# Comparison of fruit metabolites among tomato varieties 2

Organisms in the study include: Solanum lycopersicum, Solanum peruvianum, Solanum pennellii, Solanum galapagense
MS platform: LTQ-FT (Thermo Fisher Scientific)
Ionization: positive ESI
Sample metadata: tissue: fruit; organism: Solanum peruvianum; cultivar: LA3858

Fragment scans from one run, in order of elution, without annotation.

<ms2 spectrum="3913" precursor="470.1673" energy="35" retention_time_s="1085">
<mz>144.104 270.108 288.012 306.109 308.176 434.086 451.416 452.088 460.992</mz>
<int>14 18 72 100 4 4 5 36 5</int>
</ms2>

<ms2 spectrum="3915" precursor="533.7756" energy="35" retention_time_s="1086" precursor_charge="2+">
<mz>180.992 200.952 209.178 264.142 265.169 270.230 355.183 356.268 357.261 358.176 367.256 385.059 387.080 394.421 404.555 405.432 444.249 445.400 468.575 469.530 485.224 497.134 498.308 515.234 516.234 517.262 525.406 662.913</mz>
<int>15 18 29 18 25 20 17 12 56 12 12 17 39 12 37 16 12 14 22 40 24 14 21 100 50 15 16 13</int>
</ms2>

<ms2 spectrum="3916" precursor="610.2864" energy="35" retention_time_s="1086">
<mz>174.024 195.106 196.149 236.073 237.171 337.285 365.203 366.180 368.220 369.287 397.266 398.281 436.139 437.130 448.250 449.243 574.349 577.408 578.301 592.253 593.254</mz>
<int>3 16 4 6 4 4 9 13 8 11 63 100 7 13 74 82 3 11 29 34 4</int>
</ms2>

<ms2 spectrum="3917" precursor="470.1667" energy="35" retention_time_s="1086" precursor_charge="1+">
<mz>144.186 162.189 270.120 287.917 290.075 305.351 306.144 425.243 426.308 452.031 455.074 461.690</mz>
<int>10 3 21 51 4 9 100 4 4 45 4 4</int>
</ms2>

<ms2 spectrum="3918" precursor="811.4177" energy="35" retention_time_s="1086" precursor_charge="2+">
<mz>308.264 665.797 666.462 680.362 681.407 722.875 723.598 727.910 736.825 737.469 788.336 788.966 793.224 793.875 802.023 995.402 1065.452 1066.468 1164.549 1165.560 1166.571 1221.604 1222.536 1223.564</mz>
<int>4 3 16 63 4 11 6 3 100 42 14 7 5 8 4 4 7 8 12 19 5 4 8 3</int>
</ms2>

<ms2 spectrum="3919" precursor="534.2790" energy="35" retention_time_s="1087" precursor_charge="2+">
<mz>199.185 253.210 268.053 270.307 353.255 358.011 372.279 387.081 392.299 435.992 438.777 443.377 454.160 468.585 469.799 488.023 498.260 509.021 511.709 516.345 517.148 525.059 526.097 602.742 666.602 693.224 702.021 751.254</mz>
<int>16 14 12 17 18 30 16 71 43 15 22 14 18 12 28 24 35 14 12 93 16 16 14 18 26 16 100 28</int>
</ms2>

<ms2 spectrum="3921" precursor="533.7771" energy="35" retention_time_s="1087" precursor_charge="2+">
<mz>247.228 253.344 264.119 265.290 270.250 306.683 352.218 356.297 357.114 358.310 372.127 383.372 387.324 404.716 412.064 452.490 468.385 469.594 481.044 484.588 488.126 489.326 491.505 496.932 498.196 515.203 516.175 795.909</mz>
<int>21 39 25 29 43 23 29 34 48 28 43 19 46 36 45 32 21 36 24 20 27 25 20 51 34 78 100 22</int>
</ms2>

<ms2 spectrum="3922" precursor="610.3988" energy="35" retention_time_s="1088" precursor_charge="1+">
<mz>195.065 196.155 236.144 237.210 365.171 366.212 368.267 369.291 397.292 398.279 435.469 436.203 437.291 448.231 449.236 577.299 578.309 592.263 593.226</mz>
<int>17 6 9 3 11 12 11 7 100 76 3 12 10 96 81 17 29 67 4</int>
</ms2>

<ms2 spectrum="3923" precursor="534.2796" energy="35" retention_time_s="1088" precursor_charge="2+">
<mz>179.218 214.904 253.127 267.905 270.322 358.012 369.361 387.120 388.361 392.262 395.329 405.298 419.258 444.542 466.810 469.860 491.059 498.322 499.321 516.195 518.331 593.411 630.329 652.411 701.787 702.512 714.049 751.557</mz>
<int>10 11 28 16 36 20 15 41 9 34 10 16 10 15 11 32 12 31 34 100 10 12 9 10 76 11 12 16</int>
</ms2>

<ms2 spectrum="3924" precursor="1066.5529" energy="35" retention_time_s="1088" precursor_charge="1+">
<mz>401.317 430.433 563.391 916.465 1030.486 1048.452</mz>
<int>5 4 4 3 6 100</int>
</ms2>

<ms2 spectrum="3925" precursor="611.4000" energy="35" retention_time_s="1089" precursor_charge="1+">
<mz>195.066 196.098 197.217 236.224 365.214 366.273 367.234 368.364 369.330 370.254 397.200 398.203 399.228 436.315 437.226 438.231 448.259 449.240 450.204 564.346 575.248 578.461 579.304 593.292 594.380</mz>
<int>12 5 6 5 5 6 6 4 6 5 23 40 63 4 7 9 16 42 73 5 8 3 33 100 4</int>
</ms2>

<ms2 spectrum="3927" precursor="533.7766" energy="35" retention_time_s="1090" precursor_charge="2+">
<mz>253.137 270.257 310.274 357.223 369.382 372.199 387.179 402.228 404.295 405.167 412.259 469.545 474.508 483.536 484.926 487.078 489.728 498.117 500.518 503.288 510.344 515.216 516.211 517.507 521.911 525.139 649.086 698.953</mz>
<int>100 72 26 34 31 27 45 43 27 25 55 27 21 26 34 30 22 37 22 31 24 94 100 35 37 49 28 23</int>
</ms2>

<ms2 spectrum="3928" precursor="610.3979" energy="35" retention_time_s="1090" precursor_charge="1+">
<mz>195.040 196.107 236.209 237.130 365.212 366.246 368.200 369.278 397.278 398.258 436.210 437.161 448.241 449.212 574.258 578.187 592.300</mz>
<int>11 3 6 4 5 10 5 6 33 81 6 9 36 81 5 30 100</int>
</ms2>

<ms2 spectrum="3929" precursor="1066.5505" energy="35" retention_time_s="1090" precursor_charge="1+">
<mz>430.248 1030.467 1048.425</mz>
<int>4 5 100</int>
</ms2>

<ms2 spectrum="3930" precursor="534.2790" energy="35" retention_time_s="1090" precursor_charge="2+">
<mz>183.444 253.156 270.216 291.227 305.948 352.236 353.199 363.026 369.214 372.210 387.235 390.306 404.953 442.713 457.191 460.675 469.837 493.432 498.097 508.186 516.175 517.268 518.961 524.796 579.646 591.468 701.931 724.767</mz>
<int>12 39 80 16 16 21 18 12 26 16 27 20 17 21 18 15 20 15 23 15 100 27 12 19 23 19 22 12</int>
</ms2>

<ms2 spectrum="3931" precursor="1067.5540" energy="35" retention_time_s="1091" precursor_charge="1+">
<mz>1049.470</mz>
<int>100</int>
</ms2>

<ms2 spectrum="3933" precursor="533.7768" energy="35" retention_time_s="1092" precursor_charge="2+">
<mz>253.334 270.141 295.280 303.298 335.300 362.783 369.223 371.108 387.096 392.137 399.172 405.117 412.230 437.668 445.172 453.126 469.651 474.402 479.675 489.890 497.521 498.378 510.684 515.153 516.194 568.172 698.593 722.996</mz>
<int>28 29 14 13 15 20 24 34 19 13 13 18 14 17 14 23 17 13 14 13 27 13 14 100 79 20 40 13</int>
</ms2>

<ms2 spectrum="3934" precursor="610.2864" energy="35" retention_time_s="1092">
<mz>195.035 196.192 236.267 365.242 366.282 368.271 369.236 397.249 398.225 436.305 437.303 448.222 449.213 574.273 577.182 578.325 591.716 592.371 593.305</mz>
<int>17 6 7 9 11 8 9 49 100 8 10 56 90 4 4 32 4 57 3</int>
</ms2>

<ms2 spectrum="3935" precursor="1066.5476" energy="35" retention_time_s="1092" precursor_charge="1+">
<mz>430.206 1048.533</mz>
<int>5 100</int>
</ms2>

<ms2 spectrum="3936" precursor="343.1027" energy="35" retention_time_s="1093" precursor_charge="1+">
<mz>147.019 181.125 201.843 207.048 244.945 251.238 253.243 262.117 268.302 269.283 274.891 278.032 279.335 280.217 280.995 284.806 293.126 297.369 300.990 308.141 314.189 315.705 321.066 325.271 330.227 331.136 333.892 334.721</mz>
<int>8 15 10 8 11 11 11 36 10 17 21 35 9 17 8 12 10 11 11 10 18 22 9 100 33 19 92 33</int>
</ms2>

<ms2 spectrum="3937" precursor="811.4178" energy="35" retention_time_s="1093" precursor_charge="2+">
<mz>666.325 679.931 680.550 681.436 723.101 728.042 736.417 737.068 738.043 788.315 789.013 793.751 1066.519 1164.479 1165.599 1166.495 1222.466 1223.541</mz>
<int>17 12 42 3 15 5 17 100 3 14 8 9 8 8 16 5 9 4</int>
</ms2>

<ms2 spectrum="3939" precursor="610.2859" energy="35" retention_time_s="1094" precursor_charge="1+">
<mz>195.129 196.191 236.251 237.210 365.315 366.234 368.319 369.306 397.274 398.273 435.331 436.234 437.258 448.239 449.290 578.239 592.271 593.357</mz>
<int>14 5 7 4 7 10 8 9 43 100 3 6 12 44 91 39 33 3</int>
</ms2>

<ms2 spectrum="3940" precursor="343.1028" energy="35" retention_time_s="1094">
<mz>130.061 181.099 199.011 227.083 227.957 253.246 254.174 255.215 261.272 262.139 272.245 275.208 277.966 279.204 280.091 281.292 289.138 293.889 302.058 307.036 309.968 315.025 316.127 320.794 325.049 328.145 333.894 336.945</mz>
<int>8 21 5 11 4 5 4 7 8 6 4 9 4 6 7 9 6 11 6 16 5 5 4 17 100 6 54 12</int>
</ms2>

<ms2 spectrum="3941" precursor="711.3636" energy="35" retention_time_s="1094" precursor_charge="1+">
<mz>222.148 293.231 531.343 547.432 693.320 694.360</mz>
<int>10 41 100 3 32 4</int>
</ms2>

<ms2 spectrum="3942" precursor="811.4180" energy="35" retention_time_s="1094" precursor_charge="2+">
<mz>665.942 666.663 679.836 680.515 722.947 728.127 736.947 737.940 788.339 788.940 793.556 1065.465 1066.473 1164.480 1165.549 1166.606 1221.623 1222.526 1223.450</mz>
<int>4 10 7 56 15 5 100 5 13 8 8 4 7 8 19 6 4 8 3</int>
</ms2>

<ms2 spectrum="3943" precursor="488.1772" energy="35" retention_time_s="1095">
<mz>144.057 270.098 288.017 306.119 470.152</mz>
<int>9 15 50 100 13</int>
</ms2>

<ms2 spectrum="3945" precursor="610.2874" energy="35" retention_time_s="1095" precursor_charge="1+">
<mz>195.138 196.199 224.174 236.220 237.221 337.246 365.263 366.216 368.193 369.157 397.235 398.289 414.166 435.267 436.257 437.262 448.250 449.249 578.232 592.215</mz>
<int>14 5 3 5 5 4 7 14 8 8 40 100 3 3 5 13 42 99 35 21</int>
</ms2>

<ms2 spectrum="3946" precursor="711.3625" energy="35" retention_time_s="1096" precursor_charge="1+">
<mz>222.178 293.192 531.342 693.328 694.273</mz>
<int>12 49 100 25 4</int>
</ms2>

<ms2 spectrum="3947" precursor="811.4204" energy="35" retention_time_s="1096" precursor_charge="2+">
<mz>308.232 666.193 666.832 680.254 681.067 723.089 727.695 728.424 736.803 737.470 788.550 793.168 793.770 802.004 995.562 1065.564 1066.510 1164.884 1165.677 1166.527 1222.453 1223.574</mz>
<int>3 12 5 50 13 15 3 5 100 37 23 4 7 4 4 4 8 11 16 5 8 4</int>
</ms2>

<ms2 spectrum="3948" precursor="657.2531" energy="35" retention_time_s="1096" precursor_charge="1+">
<mz>202.251 216.189 220.111 247.106 261.112 262.071 279.097 296.103 316.044 334.085 344.167 360.180 362.112 379.097 388.095 397.241 406.060 423.200 458.152 476.080 485.202 497.196 595.043 612.204 621.241 622.125 639.178 640.110</mz>
<int>7 4 4 8 49 4 8 25 8 4 8 20 100 5 5 9 10 6 11 23 8 6 5 3 4 6 60 32</int>
</ms2>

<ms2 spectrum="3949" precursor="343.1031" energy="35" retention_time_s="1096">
<mz>130.017 181.025 203.114 214.128 221.179 222.197 230.224 239.146 241.273 245.068 253.108 262.267 269.298 275.026 279.175 283.258 292.958 296.985 300.048 307.168 311.229 315.289 316.095 321.864 322.827 325.086 326.002 333.935</mz>
<int>6 6 4 4 4 6 3 11 3 5 14 7 8 28 6 4 4 19 5 6 5 7 7 8 8 100 12 88</int>
</ms2>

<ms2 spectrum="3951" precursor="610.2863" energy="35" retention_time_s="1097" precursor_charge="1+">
<mz>195.123 196.159 236.141 237.269 365.209 366.332 368.248 369.168 397.256 398.231 436.094 437.245 448.172 449.202 578.203 592.252 593.147</mz>
<int>15 7 5 4 7 13 6 11 50 91 6 12 46 100 34 21 4</int>
</ms2>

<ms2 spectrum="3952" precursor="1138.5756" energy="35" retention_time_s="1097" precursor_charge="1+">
<mz>958.427</mz>
<int>100</int>
</ms2>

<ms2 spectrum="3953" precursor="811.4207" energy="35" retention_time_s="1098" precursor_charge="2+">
<mz>666.263 667.021 680.208 680.987 722.833 723.551 728.193 736.760 737.476 788.536 793.407 794.066 801.803 994.505 995.453 1065.478 1066.403 1164.548 1165.548 1166.611 1221.587 1222.564 1223.653</mz>
<int>15 3 53 20 13 4 7 100 35 25 5 6 3 4 4 4 7 9 20 7 5 11 3</int>
</ms2>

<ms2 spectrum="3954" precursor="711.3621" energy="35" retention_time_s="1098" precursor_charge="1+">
<mz>222.188 293.227 513.259 531.307 693.351 694.366</mz>
<int>16 62 7 100 26 6</int>
</ms2>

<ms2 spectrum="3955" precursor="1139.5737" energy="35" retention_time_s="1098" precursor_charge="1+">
<mz>958.499 959.496 1010.589 1081.525 1121.635</mz>
<int>8 49 3 100 37</int>
</ms2>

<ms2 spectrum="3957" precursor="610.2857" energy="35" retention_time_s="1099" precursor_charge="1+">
<mz>195.046 196.086 236.187 237.258 365.259 366.264 368.408 369.262 397.216 398.228 414.323 435.217 436.164 437.227 448.198 449.281 561.314 578.229 592.231 593.333</mz>
<int>18 7 8 4 9 15 8 6 49 100 4 3 7 16 48 93 4 39 23 3</int>
</ms2>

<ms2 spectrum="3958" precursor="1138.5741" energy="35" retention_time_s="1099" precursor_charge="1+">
<mz>940.531 958.406 1081.662</mz>
<int>3 100 5</int>
</ms2>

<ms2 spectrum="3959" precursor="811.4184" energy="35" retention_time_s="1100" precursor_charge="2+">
<mz>665.752 666.395 671.999 680.402 723.063 727.852 728.656 736.472 737.159 788.431 793.718 794.594 1065.461 1066.490 1164.454 1165.493 1166.458 1221.460 1222.433 1223.452</mz>
<int>4 10 3 59 14 4 3 23 100 22 9 4 5 8 8 15 7 3 8 4</int>
</ms2>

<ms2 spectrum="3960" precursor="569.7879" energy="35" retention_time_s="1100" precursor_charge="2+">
<mz>389.289 408.233 431.148 440.277 449.206 477.269 482.962 503.680 505.838 513.380 525.229 532.916 534.099 539.474 541.363 548.224 548.993 551.189 552.004 561.356 672.292</mz>
<int>5 7 12 5 4 67 6 4 6 5 5 3 3 10 100 9 3 24 6 18 4</int>
</ms2>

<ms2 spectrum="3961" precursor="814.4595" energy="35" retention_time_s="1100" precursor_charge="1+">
<mz>412.303 472.232 557.478 574.328 605.382 634.439 652.283 754.329</mz>
<int>4 5 3 36 6 100 3 4</int>
</ms2>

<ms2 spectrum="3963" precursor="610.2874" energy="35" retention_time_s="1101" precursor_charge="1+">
<mz>195.103 196.123 236.170 237.214 365.227 366.210 368.219 369.278 397.249 398.260 436.351 437.213 448.247 449.188 577.186 578.240 592.382</mz>
<int>15 6 6 4 7 13 6 10 51 94 7 11 64 100 4 37 54</int>
</ms2>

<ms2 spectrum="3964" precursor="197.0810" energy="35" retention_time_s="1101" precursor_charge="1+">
<mz>155.022</mz>
<int>100</int>
</ms2>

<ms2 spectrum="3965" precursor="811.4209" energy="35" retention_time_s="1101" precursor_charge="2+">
<mz>666.278 679.829 680.456 722.936 728.431 736.919 737.958 788.353 788.963 794.080 1066.457 1164.577 1165.574 1166.573 1221.690 1222.559</mz>
<int>8 8 43 13 3 100 4 11 8 6 5 8 17 5 3 7</int>
</ms2>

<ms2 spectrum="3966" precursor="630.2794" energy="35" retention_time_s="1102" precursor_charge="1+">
<mz>182.171 203.225 221.217 247.124 283.218 303.177 304.126 348.156 361.104 366.126 384.055 387.114 405.185 410.129 431.200 440.112 449.279 466.199 472.268 484.266 524.254 550.281 568.186 586.270 594.173 612.181</mz>
<int>4 9 6 22 16 10 26 47 3 9 6 4 10 4 8 3 11 35 11 4 6 13 23 100 27 62</int>
</ms2>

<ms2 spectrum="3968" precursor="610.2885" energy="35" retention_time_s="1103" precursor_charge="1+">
<mz>195.042 196.112 236.160 237.211 365.213 366.284 368.264 369.227 397.203 398.246 430.342 436.185 437.227 448.227 449.223 578.188 592.350 593.187</mz>
<int>10 5 7 3 6 10 5 10 40 93 4 5 13 43 86 36 100 4</int>
</ms2>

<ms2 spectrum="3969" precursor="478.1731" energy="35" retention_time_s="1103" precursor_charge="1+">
<mz>163.107 316.118 346.268</mz>
<int>8 100 9</int>
</ms2>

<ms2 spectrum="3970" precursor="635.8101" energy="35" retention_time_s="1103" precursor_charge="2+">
<mz>221.216 397.284 414.714 415.470 423.168 437.534 462.263 473.208 474.232 482.297 488.230 496.831 506.185 507.145 517.212 545.282 554.854 560.190 572.193 574.598 575.488 592.249 604.521 617.310 618.335 697.948 704.071 800.787</mz>
<int>35 20 8 23 38 8 8 22 19 13 12 8 90 17 14 16 9 18 9 15 71 7 7 100 52 11 8 12</int>
</ms2>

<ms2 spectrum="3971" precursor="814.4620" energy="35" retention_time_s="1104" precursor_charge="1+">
<mz>574.326 605.189 634.381</mz>
<int>24 7 100</int>
</ms2>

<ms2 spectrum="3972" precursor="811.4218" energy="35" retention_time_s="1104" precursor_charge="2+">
<mz>666.192 666.941 680.216 681.033 722.796 723.419 728.086 736.748 737.493 788.518 793.602 794.562 802.163 995.427 1065.425 1066.457 1164.546 1165.502 1166.669 1221.636 1222.561 1223.624</mz>
<int>13 4 51 14 9 6 7 100 37 21 14 3 4 4 4 8 11 18 6 5 9 3</int>
</ms2>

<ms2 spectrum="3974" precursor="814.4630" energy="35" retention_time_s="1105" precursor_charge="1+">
<mz>574.389 605.338 634.415</mz>
<int>23 7 100</int>
</ms2>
